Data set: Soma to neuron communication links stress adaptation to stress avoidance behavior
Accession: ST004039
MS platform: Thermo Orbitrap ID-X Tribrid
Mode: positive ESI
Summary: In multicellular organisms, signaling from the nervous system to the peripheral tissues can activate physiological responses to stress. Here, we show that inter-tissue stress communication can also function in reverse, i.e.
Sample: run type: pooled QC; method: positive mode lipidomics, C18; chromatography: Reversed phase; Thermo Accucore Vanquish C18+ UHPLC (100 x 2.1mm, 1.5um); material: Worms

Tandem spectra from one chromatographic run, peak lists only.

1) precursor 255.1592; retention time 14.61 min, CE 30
{"Mz": [140.940,79.031,98.854,75.097,113.060,52.058,217.056,82.054,78.058,123.912,138.979,72.909,208.754,77.956,67.908,171.803,184.971,183.830,116.026,147.918,196.125,57.996,59.892,126.118,112.889,57.070,98.923,124.845,248.774,66.006,53.902], "RelativeIntensity": [1000,856,837,828,804,794,793,790,789,786,786,780,780,761,741,741,733,727,725,719,696,689,689,684,657,656,656,640,628,623,617]}

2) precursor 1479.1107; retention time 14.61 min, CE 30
{"Mz": [604.536,184.074,592.538,591.530,605.544,603.537,593.547,458.346], "RelativeIntensity": [1000,983,949,732,635,624,538,537]}

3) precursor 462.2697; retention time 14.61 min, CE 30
{"Mz": [88.112,141.921,63.708], "RelativeIntensity": [1000,691,622]}

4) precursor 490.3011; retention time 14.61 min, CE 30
{"Mz": [88.112,99.044,59.060,61.008,64.018,253.806], "RelativeIntensity": [1000,628,555,450,439,411]}

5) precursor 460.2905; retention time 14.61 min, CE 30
{"Mz": [159.065,383.314,88.112,119.086,102.128,155.901,88.024,159.027,111.046,130.851], "RelativeIntensity": [1000,532,453,402,401,310,304,283,282,278]}

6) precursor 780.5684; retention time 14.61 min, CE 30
{"Mz": [118.122,330.134,739.343,87.061,519.940], "RelativeIntensity": [1000,73,72,62,60]}

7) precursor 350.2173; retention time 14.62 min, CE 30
{"Mz": [74.775,345.951,64.169,94.376,171.260,77.349,70.379], "RelativeIntensity": [1000,868,866,821,819,793,760]}

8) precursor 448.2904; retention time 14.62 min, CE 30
{"Mz": [88.112,59.060,330.871,95.066], "RelativeIntensity": [1000,244,200,196]}

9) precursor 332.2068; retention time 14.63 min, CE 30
{"Mz": [169.085,134.640,50.067,109.101,146.538,63.411,130.589], "RelativeIntensity": [1000,861,789,788,747,746,731]}

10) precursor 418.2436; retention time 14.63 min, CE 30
{"Mz": [59.060,389.420,398.026,234.131,212.206,96.966], "RelativeIntensity": [1000,927,867,855,804,787]}

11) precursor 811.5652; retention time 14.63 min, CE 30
{"Mz": [184.073,222.014,185.076,186.078,120.967,223.016,86.096,147.982,600.764,124.036,115.962,462.886,230.839], "RelativeIntensity": [1000,393,149,70,54,39,39,29,28,28,27,26,25]}

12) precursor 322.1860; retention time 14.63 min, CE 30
{"Mz": [83.798,143.636,180.018,87.505,51.166,80.448,61.912,75.932,59.730], "RelativeIntensity": [1000,924,919,908,866,852,850,831,806]}

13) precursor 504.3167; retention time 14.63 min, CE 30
{"Mz": [88.112,487.933,59.060,125.928,132.168], "RelativeIntensity": [1000,602,586,459,456]}

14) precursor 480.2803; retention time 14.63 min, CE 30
{"Mz": [88.113,97.101,463.739,395.350,327.151,76.022,181.858], "RelativeIntensity": [1000,808,754,754,747,735,687]}

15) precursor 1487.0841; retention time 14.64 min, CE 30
{"Mz": [164.008,603.537,184.073,755.535,1210.968,592.538,616.984,613.507,237.151,461.222], "RelativeIntensity": [1000,815,792,526,376,355,320,320,287,265]}

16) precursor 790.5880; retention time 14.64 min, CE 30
{"Mz": [184.073,610.573,102.055,268.263,133.087,185.078,286.276,553.912,591.537,188.993,499.304,250.253,242.886], "RelativeIntensity": [1000,944,750,392,234,231,219,206,196,189,184,178,161]}

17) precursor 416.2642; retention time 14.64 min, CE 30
{"Mz": [88.112,59.060,290.019,97.863,54.085], "RelativeIntensity": [1000,608,547,516,471]}

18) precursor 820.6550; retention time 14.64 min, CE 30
{"Mz": [184.073,592.539,88.112,184.776,406.410,349.752,184.053], "RelativeIntensity": [1000,214,82,60,54,54,34]}

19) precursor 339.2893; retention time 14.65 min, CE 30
{"Mz": [339.292,95.086,269.358,303.516], "RelativeIntensity": [1000,902,645,610]}

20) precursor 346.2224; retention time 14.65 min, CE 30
{"Mz": [183.097,120.228,55.922,211.272,88.386,70.618], "RelativeIntensity": [1000,963,909,853,808,794]}

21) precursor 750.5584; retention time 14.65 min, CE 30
{"Mz": [88.112,78.668,179.955,116.716,402.361], "RelativeIntensity": [1000,45,43,41,37]}

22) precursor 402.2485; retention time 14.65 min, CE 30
{"Mz": [88.112,102.127,106.062,214.086,78.989,55.974], "RelativeIntensity": [1000,482,481,475,455,418]}

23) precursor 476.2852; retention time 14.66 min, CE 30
{"Mz": [59.060,259.447,88.112,137.393,130.241,89.088], "RelativeIntensity": [1000,756,654,613,604,554]}

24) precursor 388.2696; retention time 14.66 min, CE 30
{"Mz": [88.112,72.587,60.834,102.589,59.855,136.767,171.363,57.700,143.828,308.431], "RelativeIntensity": [1000,324,278,270,265,259,259,256,250,240]}

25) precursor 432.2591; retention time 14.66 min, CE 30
{"Mz": [88.112,51.916,315.386,79.620,60.199,83.284], "RelativeIntensity": [1000,419,418,400,351,350]}

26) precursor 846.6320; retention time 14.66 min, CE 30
{"Mz": [146.983,663.530,184.073,476.907,591.527,785.543], "RelativeIntensity": [1000,919,715,620,601,578]}

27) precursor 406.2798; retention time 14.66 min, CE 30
{"Mz": [66.262,171.930,83.037,358.602,54.572,60.831,106.693,53.303], "RelativeIntensity": [1000,865,849,834,828,801,782,764]}

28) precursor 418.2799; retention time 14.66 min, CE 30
{"Mz": [88.111,249.853,51.055,310.030], "RelativeIntensity": [1000,924,835,756]}

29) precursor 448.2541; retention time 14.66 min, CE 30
{"Mz": [88.112,57.884,300.300,52.826,71.927,77.742], "RelativeIntensity": [1000,569,433,432,417,381]}

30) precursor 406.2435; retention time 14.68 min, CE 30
{"Mz": [88.112,86.989,230.745,291.850], "RelativeIntensity": [1000,926,919,847]}
